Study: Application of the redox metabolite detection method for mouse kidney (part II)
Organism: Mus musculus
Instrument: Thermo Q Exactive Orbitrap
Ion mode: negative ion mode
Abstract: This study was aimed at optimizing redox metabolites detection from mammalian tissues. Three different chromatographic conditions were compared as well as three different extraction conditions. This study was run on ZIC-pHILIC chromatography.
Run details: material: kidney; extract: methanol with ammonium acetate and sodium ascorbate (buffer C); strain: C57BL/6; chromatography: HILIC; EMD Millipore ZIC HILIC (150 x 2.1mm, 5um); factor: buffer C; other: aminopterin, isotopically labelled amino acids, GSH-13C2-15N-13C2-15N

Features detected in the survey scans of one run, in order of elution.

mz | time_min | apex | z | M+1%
99.926 | 16.31 | 7.7e4 | - | -
91.022 | 16.34 | 6.3e5 | - | -
115.076 | 16.34 | 5.0e5 | - | -
105.019 | 16.34 | 1.2e5 | - | -
169.087 | 16.34 | 8.3e4 | - | -
238.889 | 16.34 | 7.9e4 | - | -
74.994 | 16.44 | 1.4e5 | - | -
148.962 | 16.46 | 6.2e4 | - | -
174.955 | 16.51 | 6.2e4 | - | -
156.943 | 16.56 | 5.0e5 | - | -
122.968 | 16.59 | 5.6e5 | - | -
90.971 | 16.61 | 4.8e5 | - | -
115.076 | 16.66 | 5.3e5 | 1 | 9
74.994 | 16.66 | 1.0e5 | - | -
94.993 | 16.69 | 5.5e5 | - | -
109.041 | 16.69 | 6.2e4 | - | -
105.936 | 16.74 | 9.3e4 | - | -
90.971 | 16.76 | 5.1e5 | - | -
279.233 | 16.78 | 7.4e4 | - | -
115.004 | 16.79 | 7.0e4 | - | -
94.993 | 16.81 | 6.1e5 | - | -
91.040 | 16.86 | 7.3e4 | - | -
127.076 | 16.99 | 6.2e4 | - | -
91.022 | 17.01 | 6.3e5 | - | -
89.024 | 17.01 | 3.9e5 | - | -
122.968 | 17.04 | 5.3e5 | - | -
154.947 | 17.04 | 1.1e5 | - | -
414.846 | 17.06 | 6.4e4 | - | -
90.971 | 17.09 | 4.7e5 | - | -
157.051 | 17.09 | 6.1e4 | - | -
239.871 | 17.11 | 7.9e4 | - | -
392.864 | 17.16 | 7.6e4 | - | -
96.977 | 17.24 | 1.4e5 | - | -
163.062 | 17.24 | 7.8e4 | - | -
290.894 | 17.31 | 6.5e4 | - | -
91.022 | 17.34 | 6.4e5 | - | -
89.024 | 17.34 | 3.7e5 | - | -
169.087 | 17.34 | 7.1e4 | - | -
89.024 | 17.41 | 3.8e5 | - | -
85.030 | 17.41 | 1.1e5 | - | -
112.999 | 17.41 | 6.1e4 | - | -
90.971 | 17.46 | 5.1e5 | - | -
406.903 | 17.54 | 2.4e5 | - | -
109.041 | 17.54 | 8.5e4 | - | -
407.902 | 17.59 | 6.6e4 | - | -
74.994 | 17.64 | 1.4e5 | - | -
172.970 | 17.71 | 4.5e5 | - | -
158.909 | 17.71 | 6.8e4 | - | -
117.929 | 17.74 | 6.2e5 | - | -
234.945 | 17.74 | 7.8e4 | - | -
156.908 | 17.76 | 2.3e5 | - | -
96.977 | 17.76 | 1.5e5 | - | -
160.910 | 17.86 | 6.7e4 | - | -
329.925 | 17.89 | 9.7e4 | - | -
169.087 | 17.91 | 6.2e4 | - | -
121.029 | 17.99 | 5.4e5 | - | -
328.925 | 18.01 | 5.6e5 | - | -
122.968 | 18.01 | 4.9e5 | - | -
251.947 | 18.04 | 7.0e4 | - | -
117.929 | 18.11 | 5.4e5 | - | -
332.897 | 18.11 | 1.1e5 | - | -
250.948 | 18.16 | 5.7e5 | - | -
122.968 | 18.19 | 5.0e5 | - | -
314.886 | 18.19 | 2.5e5 | - | -
154.960 | 18.19 | 1.7e5 | - | -
330.922 | 18.21 | 6.5e4 | - | -
281.249 | 18.24 | 1.4e5 | 1 | 13
254.919 | 18.26 | 3.8e5 | - | -
169.087 | 18.26 | 7.9e4 | - | -
84.009 | 18.29 | 5.9e5 | 1 | 4
199.098 | 18.34 | 6.3e4 | - | -
336.868 | 18.36 | 9.7e4 | 1 | 13
122.968 | 18.39 | 5.5e5 | - | -
135.030 | 18.41 | 1.2e5 | - | -
109.041 | 18.44 | 7.0e4 | - | -
90.971 | 18.51 | 4.8e5 | - | -
73.030 | 18.51 | 2.6e5 | - | -
354.879 | 18.51 | 1.6e5 | - | -
122.968 | 18.56 | 6.2e5 | - | -
117.929 | 18.59 | 4.7e5 | - | -
96.977 | 18.59 | 1.2e5 | - | -
140.966 | 18.61 | 1.3e5 | - | -
109.041 | 18.64 | 8.2e4 | - | -
194.952 | 18.86 | 2.1e5 | - | -
294.912 | 18.89 | 1.4e5 | - | -
276.901 | 18.89 | 1.1e5 | - | -
96.977 | 18.96 | 1.3e5 | - | -
376.861 | 19.01 | 1.5e5 | - | -
246.930 | 19.01 | 1.3e5 | - | -
288.887 | 19.06 | 6.2e4 | - | -
117.929 | 19.09 | 3.6e5 | - | -
244.906 | 19.09 | 1.2e5 | - | -
176.942 | 19.09 | 6.6e4 | - | -
244.875 | 19.09 | 6.2e4 | - | -
482.825 | 19.11 | 7.0e4 | - | -
146.966 | 19.11 | 2.0e5 | - | -
316.894 | 19.11 | 1.3e5 | - | -
234.945 | 19.11 | 1.3e5 | - | -
286.923 | 19.11 | 6.8e4 | - | -
140.978 | 19.14 | 5.9e5 | - | -
